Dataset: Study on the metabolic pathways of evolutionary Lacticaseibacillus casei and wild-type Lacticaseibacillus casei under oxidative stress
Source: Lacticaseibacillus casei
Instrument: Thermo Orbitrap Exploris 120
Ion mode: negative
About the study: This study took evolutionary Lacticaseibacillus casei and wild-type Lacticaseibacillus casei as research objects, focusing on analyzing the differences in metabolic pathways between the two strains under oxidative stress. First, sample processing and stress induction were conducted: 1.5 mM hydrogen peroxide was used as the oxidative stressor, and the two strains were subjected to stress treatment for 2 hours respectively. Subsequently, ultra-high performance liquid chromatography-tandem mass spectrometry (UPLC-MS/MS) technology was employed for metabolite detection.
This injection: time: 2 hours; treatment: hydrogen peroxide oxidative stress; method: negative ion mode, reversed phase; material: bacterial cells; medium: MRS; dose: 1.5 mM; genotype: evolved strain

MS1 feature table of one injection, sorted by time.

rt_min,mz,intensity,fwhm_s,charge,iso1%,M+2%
0.79,446.8924,6.1e5,3,-,-,-
0.79,245.9470,5.1e5,4,-,-,-
0.79,341.8973,1.7e6,5,-,-,-
0.79,391.0322,5.0e5,2,-,-,-
0.79,346.8239,4.5e5,5,-,-,-
0.79,310.9790,2.1e6,6,-,-,-
0.79,463.0989,8.3e5,4,-,-,-
0.79,439.8757,7.1e5,4,-,-,-
0.79,420.0118,6.8e5,2,-,-,-
0.79,503.0048,5.1e5,1,-,-,-
0.79,342.0134,4.5e5,6,-,-,-
0.80,290.9829,1.0e6,4,-,-,-
0.80,253.9977,6.9e5,3,-,-,-
0.80,332.9509,6.8e5,4,-,-,-
0.80,533.9293,6.7e5,3,-,-,-
0.80,248.9785,6.4e5,8,-,-,-
0.80,365.0534,4.8e5,5,-,-,-
0.80,348.9245,4.6e5,7,-,-,-
0.80,524.9788,4.4e5,3,-,-,-
0.80,405.0287,3.6e6,5,1,19,-
0.80,435.9582,2.0e6,5,1,29,-
0.80,540.9495,5.2e5,4,-,-,-
0.80,328.9399,4.5e5,3,-,-,-
0.81,538.0829,5.7e5,4,-,-,-
0.81,268.0134,5.4e5,5,-,-,-
0.81,516.0587,7.6e5,3,-,-,-
0.82,279.0292,1.5e6,4,-,-,-
0.82,289.9368,3.3e6,9,-,-,-
0.82,289.0678,1.1e6,3,-,-,-
0.82,213.0017,8.4e5,6,-,-,-
0.82,196.8849,8.0e5,11,-,-,-
0.82,259.0072,7.2e5,5,-,-,-
0.82,232.8928,6.7e5,4,-,-,-
0.83,342.9057,6.4e5,5,-,-,-
0.83,190.9945,5.2e5,8,-,-,-
0.83,191.0470,4.8e5,1,-,-,-
0.84,199.0377,1.3e6,3,-,-,-
0.84,89.0194,4.7e5,2,-,-,-
0.85,144.0303,1.9e6,4,-,-,-
0.85,421.0021,1.1e6,1,-,-,-
0.85,424.0070,7.7e5,7,-,-,-
0.85,289.0374,5.1e5,2,-,-,-
0.85,303.0336,1.7e6,2,1,14,-
0.85,246.0080,5.2e5,5,-,-,-
0.86,333.0942,1.7e6,3,-,-,-
0.86,431.1405,7.1e5,3,-,-,-
0.86,442.0171,5.6e5,4,-,-,-
0.86,217.0120,1.3e6,2,-,-,-
0.86,232.9756,9.7e5,3,-,-,-
0.86,188.9492,7.7e5,5,-,-,-
0.86,565.0483,7.6e5,5,-,-,-
0.86,267.0724,5.9e5,4,-,-,-
0.87,187.0015,2.8e6,3,-,-,-
0.87,208.9833,1.7e6,4,-,-,-
0.87,224.9477,1.0e6,3,-,-,-
0.87,231.9676,4.3e5,3,-,-,-
0.87,157.0119,1.8e6,5,-,-,-
0.87,384.9846,1.1e6,3,-,-,-
0.87,187.0422,8.1e5,3,-,-,-
0.87,240.9113,8.0e5,3,-,-,-
0.87,146.9832,4.4e5,5,-,-,-
0.87,103.0037,3.3e6,2,-,-,-
0.87,91.0037,1.5e6,15,-,-,-
0.87,606.0749,1.5e6,5,1,34,-
0.87,307.0339,1.1e6,3,-,-,-
0.87,172.9859,4.3e5,4,-,-,-
0.87,244.1303,4.3e5,4,-,-,-
0.88,298.0241,5.5e5,10,-,-,-
0.88,173.1045,5.4e5,7,-,-,-
0.89,226.0124,1.0e6,4,-,-,-
0.89,240.0491,6.9e5,4,-,-,-
0.89,315.1313,5.3e5,3,-,-,-
0.90,88.0040,6.9e5,21,-,-,-
0.90,190.0358,4.5e5,5,-,-,-
0.90,247.9849,9.1e5,3,-,-,-
0.91,100.0040,4.6e5,5,-,-,-
0.91,160.0253,1.9e6,3,-,-,-
0.91,190.9286,6.4e5,3,-,-,-
0.91,229.0468,4.5e5,2,-,-,-
0.91,198.9364,4.4e5,4,-,-,-
0.91,146.9387,4.4e5,4,-,-,-
0.91,128.9596,4.3e5,4,-,-,-
0.92,71.0139,2.7e6,5,-,-,-
0.92,420.0097,1.6e6,2,-,-,-
0.92,131.0351,1.4e6,2,-,-,-
0.92,196.0229,5.8e5,3,-,-,-
0.92,134.0473,1.0e6,2,-,-,-
0.92,163.0250,9.4e5,4,-,-,-
0.92,526.1200,7.3e5,1,-,-,-
0.92,150.0423,7.3e5,1,-,-,-
0.92,262.0021,6.5e5,1,-,-,-
0.92,145.0144,6.4e5,1,-,-,-
0.92,256.0135,6.3e5,4,-,-,-
0.92,130.0147,6.3e5,2,-,-,-
0.92,414.0435,4.5e5,1,-,-,-
0.92,542.0695,4.4e5,1,-,-,-
0.93,217.0831,2.8e6,1,-,-,-
0.93,262.0934,2.1e6,1,1,9,-
0.93,361.1364,7.9e5,2,-,-,-
0.93,373.1364,6.6e5,1,-,-,-
0.93,361.0101,6.0e5,1,-,-,-
0.93,116.0353,1.8e6,1,-,-,-
0.93,303.0328,8.3e5,1,-,-,-
0.93,116.0717,5.8e5,1,-,-,-
0.94,310.9693,2.0e6,1,-,-,-
0.94,215.0675,1.6e6,3,-,-,-
0.94,278.1246,1.6e6,1,-,-,-
0.94,514.0715,1.5e6,1,-,-,-
0.94,256.0940,1.2e6,3,-,-,-
0.94,668.0764,3.5e6,2,-,-,-
0.94,185.0568,3.3e6,2,-,-,-
0.94,328.0457,1.2e6,3,-,-,-
0.95,238.0027,2.7e6,2,-,-,-
0.95,652.0816,2.6e6,1,-,-,-
0.95,652.1959,2.0e6,2,-,-,-
0.95,383.0469,2.0e6,1,-,-,-
0.95,513.1238,1.7e6,2,-,-,-
0.95,211.0013,1.5e6,2,-,-,-
0.95,693.1190,1.4e6,1,-,-,-
0.95,154.9985,1.1e6,2,-,-,-
0.95,522.0883,1.1e6,2,-,-,-
0.95,537.0379,9.3e5,2,-,-,-
0.95,147.0299,3.1e6,3,-,-,-
0.95,725.1089,1.5e6,1,-,-,-
0.95,426.9632,1.5e6,3,-,-,-
0.95,627.9858,1.4e6,2,-,-,-
0.95,610.1846,1.2e6,2,-,-,-
0.95,135.0310,8.9e5,2,-,-,-
0.95,251.0775,1.8e6,3,-,-,-
0.95,290.0882,1.4e6,4,-,-,-
0.95,174.0407,1.2e6,4,-,-,-
0.96,628.9924,2.1e6,2,-,-,-
0.96,513.0764,2.0e6,2,-,-,-
0.96,474.1843,1.2e6,2,-,-,-
0.97,151.0262,3.4e6,2,-,-,-
0.97,310.9690,2.6e6,2,-,-,-
0.97,442.0073,1.5e6,4,-,-,-
0.97,359.1571,1.3e6,2,-,-,-
0.97,122.0248,1.1e6,9,-,-,-
0.97,491.0934,1.0e6,2,-,-,-
0.97,426.0229,6.3e5,2,-,-,-
0.98,372.9739,1.9e6,2,-,-,-
0.98,275.0886,1.5e6,2,-,-,-
0.98,373.9814,1.4e6,1,-,-,-
0.98,217.1194,1.1e6,1,-,-,-
0.98,164.0121,8.4e5,1,-,-,-
0.98,310.9975,7.1e5,1,-,-,-
0.98,280.1039,6.9e5,3,-,-,-
0.98,310.9788,5.9e5,2,-,-,-
0.98,440.0394,1.2e6,2,-,-,-
0.98,186.0409,8.0e5,2,-,-,-
0.98,556.2367,6.7e5,2,-,-,-
0.98,345.1412,6.0e5,1,-,-,-
0.98,231.1349,4.8e5,2,-,-,-
0.99,115.0037,2.3e6,4,-,-,-
0.99,295.0339,2.2e6,2,-,-,-
0.99,129.0325,1.9e6,2,-,-,-
0.99,288.1202,1.2e6,2,-,-,-
0.99,178.0439,7.8e5,4,-,-,-
0.99,103.0037,7.7e5,4,-,-,-
0.99,218.0670,6.5e5,2,-,-,-
0.99,495.0648,4.9e5,2,-,-,-
0.99,336.0605,4.2e5,2,-,-,-
0.99,247.9847,2.4e6,2,-,-,-
0.99,231.0278,1.3e6,2,-,-,-
0.99,290.0714,1.0e6,3,-,-,-
0.99,484.2159,1.0e6,2,-,-,-
0.99,306.0832,8.0e5,2,-,-,-
0.99,262.0932,7.9e5,1,-,-,-
0.99,245.0781,6.6e5,3,-,-,-
1.00,341.0289,3.2e6,2,1,17,-
1.00,588.1100,3.0e6,2,1,31,-
1.00,160.0616,2.4e6,2,-,-,-
1.00,72.9931,1.4e6,2,-,-,-
1.00,131.0351,1.4e6,21,-,-,-
1.00,247.9942,1.3e6,2,-,-,-
1.00,284.0752,9.1e5,1,-,-,-
1.00,100.0040,8.6e5,2,-,-,-
1.00,470.1518,7.9e5,3,-,-,-
1.00,357.0027,7.5e5,2,-,-,-
1.00,282.0291,6.6e5,3,-,-,-
1.00,327.1313,6.0e5,3,-,-,-
1.00,263.9679,4.6e5,1,-,-,-
1.00,275.0175,4.4e5,3,-,-,-
1.00,404.1307,4.2e5,1,-,-,-
1.00,471.1622,2.5e6,2,1,27,-
1.00,196.0227,1.4e6,3,-,-,-
1.00,421.1099,1.2e6,2,-,-,-
1.00,240.0491,9.4e5,3,-,-,-
1.00,227.9603,7.3e5,3,-,-,-
1.00,281.1144,6.9e5,2,-,-,-
1.00,515.1748,6.8e5,3,-,-,-
1.00,689.0876,5.5e5,2,-,-,-
1.01,295.0938,2.3e6,2,1,28,-
1.01,313.1145,8.2e5,3,-,-,-
1.01,440.0865,7.5e5,3,-,-,-
1.01,360.1049,6.2e5,2,-,-,-
1.01,642.2853,5.2e5,1,-,-,-
1.01,373.2092,4.8e5,1,-,-,-
1.01,185.9940,4.6e5,3,-,-,-
1.01,320.1287,8.3e5,2,-,-,-
1.01,252.0880,6.8e5,3,-,-,-
1.01,444.1739,6.0e5,4,-,-,-
1.01,614.2425,5.3e5,3,-,-,-
1.02,281.0814,1.4e6,2,-,-,-
1.02,307.0675,1.1e6,2,-,-,-
1.02,442.0167,1.1e6,2,-,-,-
1.02,499.2163,9.8e5,6,-,-,-
1.02,226.0652,8.9e5,7,-,-,-
1.02,378.0965,6.6e5,5,1,31,-
1.02,483.2938,6.3e5,2,-,-,-
1.02,360.0350,5.1e5,3,-,-,-
1.02,524.1042,1.8e6,3,-,-,-
1.02,524.2480,7.9e5,2,-,-,-
1.02,572.1969,5.5e5,2,-,-,-
1.02,201.0380,5.1e5,3,-,-,-
1.02,351.0933,4.3e5,2,-,-,-
1.02,489.1954,2.2e6,2,1,21,-
1.02,290.9446,5.5e5,4,-,-,-
1.02,151.0072,5.3e5,3,-,-,-
1.02,187.0015,4.5e5,5,-,-,-
1.03,147.0300,2.8e6,3,-,-,-
1.03,258.1461,2.7e6,2,1,15,-
1.03,470.1894,2.5e6,2,1,20,-
1.03,222.0443,1.8e6,3,-,-,-
1.03,286.1047,1.6e6,3,1,15,-
1.03,129.0558,1.4e6,28,-,-,-
1.03,260.1253,1.3e6,2,-,-,-
1.03,105.0194,1.2e6,6,-,-,-
1.03,146.0460,1.2e6,8,-,-,-
1.03,799.3229,7.6e5,3,1,49,-
1.03,190.9285,5.1e5,3,-,-,-
1.03,242.0788,4.2e5,4,-,-,-
1.03,289.9368,1.6e6,6,-,-,-
1.03,538.0835,1.5e6,3,1,17,-
1.03,343.1623,1.4e6,3,-,-,-
1.03,403.1835,1.3e6,2,-,-,-
1.03,661.2440,1.0e6,4,1,26,-
1.03,287.1363,9.4e5,2,-,-,-
1.03,469.1201,8.4e5,2,-,-,-
1.03,460.2051,6.7e5,2,-,-,-
1.03,159.0300,6.3e5,15,-,-,-
1.03,188.9492,6.1e5,3,-,-,-
1.03,387.1147,5.9e5,6,-,-,-
1.03,217.1195,5.6e5,2,-,-,-
1.03,157.0120,5.2e5,4,-,-,-
1.03,181.0615,5.1e5,3,-,-,-
1.03,267.1465,4.9e5,2,-,-,-
1.03,198.9363,4.6e5,3,-,-,-
1.03,146.9387,4.3e5,2,-,-,-
1.04,385.1369,1.4e6,2,-,-,-
1.04,149.0457,8.8e5,29,-,-,-
1.04,360.0716,2.4e6,2,1,12,-
1.04,277.0331,1.3e6,5,-,-,-
1.04,517.1907,1.2e6,2,-,-,-
1.05,231.0988,3.2e6,2,-,-,-
1.05,302.1360,3.1e6,2,1,15,-
1.05,371.1210,1.1e6,3,-,-,-
1.05,469.2783,9.8e5,3,1,24,-
1.05,316.1153,6.3e5,3,-,-,-
1.05,401.1316,6.1e5,4,-,-,-
1.05,788.3086,4.2e5,2,-,-,-
1.05,113.0245,3.0e6,5,1,10,-
1.05,205.0355,2.0e6,3,-,-,-
1.05,681.1779,1.1e6,3,1,33,-
1.05,217.0466,7.5e5,2,-,-,-
1.05,264.0281,4.5e5,3,-,-,-
1.06,203.1039,3.2e6,2,1,9,-
1.06,256.0941,2.4e6,2,1,13,-
1.06,400.1477,2.1e6,2,1,18,-
1.06,425.0053,2.0e6,2,-,-,-
1.06,230.1148,1.9e6,3,-,-,-
1.06,399.0965,1.7e6,2,1,29,-
1.06,185.0569,1.6e6,4,-,-,-
1.06,217.0832,1.6e6,2,-,-,-
1.06,515.2113,1.5e6,4,1,20,-
1.06,89.0208,1.4e6,3,-,-,-
1.06,187.0727,1.2e6,2,-,-,-
1.06,445.2060,9.9e5,2,-,-,-
1.06,426.0114,9.9e5,3,-,-,-
1.06,552.2905,9.6e5,2,1,30,-
1.06,373.1730,8.6e5,3,-,-,-
1.06,556.7354,8.4e5,2,2,64,-
1.06,604.2225,8.0e5,2,-,-,-
1.06,163.0403,7.6e5,2,-,-,-
1.06,196.0616,7.0e5,2,-,-,-
1.06,317.1467,5.9e5,2,-,-,-
1.06,242.1149,5.4e5,3,-,-,-
1.06,422.1570,4.2e5,1,-,-,-
1.06,332.1467,2.2e6,2,-,-,-
1.06,291.0658,1.9e6,3,1,16,-
1.06,361.1419,1.4e6,1,-,-,-
1.06,596.1342,1.4e6,1,1,29,-
1.06,248.0542,1.2e6,3,-,-,-
1.06,461.0657,1.2e6,2,1,38,-
1.06,479.6744,1.1e6,2,2,47,-
1.06,474.1845,4.7e5,4,-,-,-
1.06,670.2029,4.2e5,2,-,-,-
1.06,451.0370,4.1e5,2,-,-,-
1.07,359.1574,1.4e6,2,1,18,-
1.07,325.9971,8.2e5,3,-,-,-
1.07,427.1949,7.3e5,3,-,-,-
1.07,312.0952,7.2e5,2,-,-,-
1.07,916.3298,7.2e5,3,-,-,-
1.07,667.0926,6.7e5,2,-,-,-
1.07,628.0706,5.5e5,3,-,-,-
1.07,457.6609,5.2e5,2,-,-,-
1.07,250.0584,1.0e6,2,-,-,-
1.07,960.3554,8.3e5,2,1,38,-
1.07,387.2250,5.1e5,2,-,-,-
1.07,379.1363,4.8e5,3,-,-,-
1.07,370.1374,4.8e5,3,-,-,-
1.07,531.2060,4.7e5,2,-,-,-
1.07,415.2314,4.6e5,2,-,-,-
1.08,304.1517,1.8e6,2,-,-,-
1.08,704.2388,1.7e6,2,-,-,-
1.08,487.2164,1.1e6,2,-,-,-
1.08,809.2368,5.1e5,2,-,-,-
1.08,675.2598,4.6e5,4,-,-,-
1.08,513.2321,4.2e5,2,-,-,-
1.08,376.0665,3.2e6,2,1,12,-
1.08,355.0442,1.2e6,2,-,-,-
1.08,540.2426,1.2e6,7,1,32,-
1.08,376.1361,7.3e5,2,-,-,-
1.08,414.1634,7.1e5,3,-,-,-
1.08,355.0559,5.3e5,2,-,-,-
1.08,343.2101,5.2e5,2,-,-,-
1.08,325.1522,5.1e5,2,-,-,-
1.08,420.1989,4.6e5,5,-,-,-
1.08,515.1624,4.3e5,1,-,-,-
1.09,316.1517,1.7e6,2,-,-,-
1.09,644.2538,1.3e6,2,-,-,-
1.09,287.1364,1.1e6,2,-,-,-
1.09,346.1621,1.1e6,3,-,-,-
1.09,318.1674,8.7e5,2,-,-,-
1.09,239.0677,7.9e5,2,-,-,-
1.09,556.2376,7.2e5,9,-,-,-
1.09,349.1617,4.5e5,2,-,-,-
1.09,620.1362,4.4e5,2,-,-,-
1.09,538.1794,4.4e5,2,-,-,-
1.09,302.1000,4.2e5,3,-,-,-
1.09,554.0784,1.1e6,2,1,27,-
1.09,426.2474,1.0e6,2,-,-,-
1.09,586.1724,4.4e5,1,-,-,-
1.09,187.1090,3.1e6,2,1,8,-
1.09,350.0758,1.6e6,2,-,-,-
1.09,258.1825,1.6e6,2,-,-,-
1.09,472.2040,1.1e6,2,-,-,-
1.09,357.1417,8.7e5,3,-,-,-
1.09,386.1681,8.7e5,2,-,-,-
1.09,655.1999,7.6e5,1,-,-,-
1.09,421.1830,5.7e5,2,-,-,-
1.10,400.1839,1.9e6,3,1,17,-
1.10,390.1177,1.7e6,2,-,-,-
1.10,288.1568,1.7e6,2,-,-,-
1.10,629.2548,1.2e6,4,1,23,-
1.10,585.2881,1.1e6,1,1,34,-
1.10,355.1625,9.7e5,2,-,-,-
1.10,513.1953,8.5e5,3,-,-,-
1.10,374.1567,7.8e5,2,-,-,-
1.10,416.1789,7.0e5,3,-,-,-
1.10,744.3000,6.0e5,3,2,86,-
1.10,336.1236,5.7e5,1,-,-,-
1.10,379.1727,5.6e5,3,-,-,-
1.10,534.2310,5.6e5,2,-,-,-
1.10,604.1422,5.2e5,1,-,-,-
1.10,414.2002,4.2e5,2,-,-,-
1.10,309.1097,3.1e6,2,1,16,-
1.10,412.1130,2.4e6,2,1,16,-
1.10,329.0928,1.9e6,2,1,23,-
1.10,420.2353,1.7e6,2,1,23,-
1.10,343.1623,1.6e6,3,-,-,-
1.10,372.1171,1.6e6,2,1,14,-
1.10,375.0260,1.2e6,3,-,-,-
1.10,421.1466,1.0e6,2,-,-,-
1.10,597.2642,8.8e5,5,-,-,-
1.10,645.1430,8.6e5,1,-,-,-
1.10,261.1094,8.0e5,2,-,-,-
1.10,238.0723,8.0e5,3,-,-,-
1.10,339.0600,7.3e5,2,-,-,-
1.10,330.1144,7.1e5,2,-,-,-
1.11,274.1411,3.2e6,2,1,16,-
1.11,370.1733,2.3e6,4,1,19,-
1.11,318.0612,2.2e6,2,-,-,-
1.11,524.1753,1.9e6,2,1,22,-
1.11,412.1841,1.8e6,2,1,23,-
1.11,456.1856,1.6e6,1,-,-,-
1.11,353.1567,1.6e6,2,-,-,-
1.11,426.1633,1.6e6,2,1,24,-
1.11,559.2378,1.4e6,3,-,-,-
1.11,276.0178,1.4e6,2,1,15,-
1.11,411.1273,1.4e6,2,-,-,-
1.11,380.0625,1.3e6,2,-,-,-
1.11,611.1819,1.1e6,1,1,27,-
1.11,565.1765,8.7e5,1,-,-,-
1.11,115.0038,8.3e5,2,-,-,-
1.11,320.0583,8.2e5,2,-,-,-
1.11,328.0900,7.2e5,2,-,-,-
1.11,601.1537,6.7e5,2,-,-,-
1.11,116.0718,5.7e5,3,-,-,-
